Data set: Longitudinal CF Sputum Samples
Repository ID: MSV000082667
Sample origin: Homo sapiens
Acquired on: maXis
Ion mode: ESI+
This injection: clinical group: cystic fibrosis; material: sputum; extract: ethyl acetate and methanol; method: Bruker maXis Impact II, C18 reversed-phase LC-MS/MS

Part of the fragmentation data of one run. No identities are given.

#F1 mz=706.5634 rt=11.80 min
strong (>30%): 184.074
medium (5-30%): 181.087 184.104 185.072 238.115 261.143 339.290 340.292 564.535
weak (<5%): 113.127 124.994 155.109 267.283 279.298

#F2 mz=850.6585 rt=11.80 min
strong (>30%): 184.071
medium (5-30%): 808.024 850.663
weak (<5%): 489.386 597.473 599.492 669.605 848.671

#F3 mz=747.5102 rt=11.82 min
strong (>30%): 184.072 361.273 390.276 603.535
medium (5-30%): 269.223 362.278 387.287 391.277 604.543 605.549 609.525 610.524 703.465 704.472 747.516
weak (<5%): 119.085 484.285 744.572

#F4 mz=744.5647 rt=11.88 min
strong (>30%): 184.072
medium (5-30%): 164.007 265.255 279.267 463.222 583.503 603.531 604.531 605.484 605.538 703.462 704.464
weak (<5%): 120.965 601.516

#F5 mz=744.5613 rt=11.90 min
strong (>30%): 184.072 603.533 703.466
medium (5-30%): 164.005 185.073 265.251 279.265 308.292 463.218 583.498 604.539 605.489 605.546 704.464
weak (<5%): 120.961 584.521 623.497

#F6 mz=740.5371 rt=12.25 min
strong (>30%): 184.073 603.531
medium (5-30%): 113.131 120.967 164.003 164.992 186.073 575.501 599.495 601.505 602.550 617.521 679.457 680.484 698.496 738.534
weak (<5%): 239.257 597.519

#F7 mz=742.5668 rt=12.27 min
strong (>30%): 184.073 603.533
medium (5-30%): 95.086 146.980 164.009 265.249 463.237 537.523 599.502 601.516 602.505 604.537 605.486 683.463 683.498 697.490 703.470 742.576

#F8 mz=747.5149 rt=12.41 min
strong (>30%): 184.073
medium (5-30%): 120.964 164.008 185.074 279.270 361.276 603.535 605.488 605.540 703.468 704.469 747.509
weak (<5%): 390.279 609.524

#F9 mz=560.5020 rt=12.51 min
strong (>30%): 560.503
weak (<5%): 108.043 135.079 173.030 213.081 219.174 222.116 239.117 499.423 501.360 503.267 514.293 514.393 515.405

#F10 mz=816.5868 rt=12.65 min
strong (>30%): 184.072 757.511 758.517 816.588
medium (5-30%): 146.980 185.071 611.534 633.522 634.532 759.523 812.599 814.621
weak (<5%): 86.095 307.298 635.528 813.695

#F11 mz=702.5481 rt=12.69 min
strong (>30%): 184.074 339.290
medium (5-30%): 104.108 184.139 265.248 279.270 280.284 364.266 563.534
weak (<5%): 264.162 340.196 561.527 575.457 580.556 585.702

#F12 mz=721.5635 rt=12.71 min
strong (>30%): 184.072 361.274
medium (5-30%): 105.070 121.102 123.085 133.098 155.006 185.075 203.179 269.226 364.264 577.519 578.531 681.498
weak (<5%): 91.054 172.121 279.264 580.527

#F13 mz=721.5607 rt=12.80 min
strong (>30%): 184.072 361.272
medium (5-30%): 185.074 279.267 359.257 362.270 364.259 438.296 577.514 578.514
weak (<5%): 121.100 266.278 721.553

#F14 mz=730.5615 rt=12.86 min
strong (>30%): 184.073
medium (5-30%): 307.296 337.272 339.290 392.284 589.555 669.511 728.531
weak (<5%): 308.301 340.294 390.274

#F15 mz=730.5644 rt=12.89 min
strong (>30%): 184.073
medium (5-30%): 124.995 307.295 337.274 338.279 339.285
weak (<5%): 137.097 175.145 263.238 340.289 587.543 669.482

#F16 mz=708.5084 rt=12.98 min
strong (>30%): 184.071 495.265 551.330 607.386 608.391 663.452
medium (5-30%): 185.077 255.131 439.203 496.266 522.276 552.329 607.459 609.407 664.452
weak (<5%): 205.123 466.322 557.448

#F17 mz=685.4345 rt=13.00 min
strong (>30%): 685.436
weak (<5%): 496.268 497.270 552.330 553.333 608.395 609.395 665.459

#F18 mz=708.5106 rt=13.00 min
strong (>30%): 184.070 495.265 551.328 552.325 607.390 663.450 664.456
medium (5-30%): 185.075 439.205 496.267 553.331 608.395 609.396 665.464
weak (<5%): 607.453

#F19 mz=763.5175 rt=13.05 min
strong (>30%): 101.070 184.072
medium (5-30%): 146.983 185.076 705.486 706.484 760.582
weak (<5%): 581.485

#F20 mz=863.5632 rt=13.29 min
strong (>30%): 184.072 603.534 604.536 605.545
medium (5-30%): 146.979 185.076 264.272 283.020 390.190 499.255 504.332 589.524 601.519 603.589 606.557 677.536 797.544 861.529

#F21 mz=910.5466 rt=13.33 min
strong (>30%): 184.070 283.020
medium (5-30%): 204.952 233.125 284.023 610.159 627.529 628.578 629.537 629.575 630.547 631.565 649.521 657.278 666.490 667.517 714.816 910.558

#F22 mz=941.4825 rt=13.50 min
strong (>30%): 848.977 867.535 937.776 941.484
medium (5-30%): 194.011 204.091 495.158 604.567 637.241 657.217 699.475 757.906 779.424 858.108 861.145 874.539 892.050 901.464
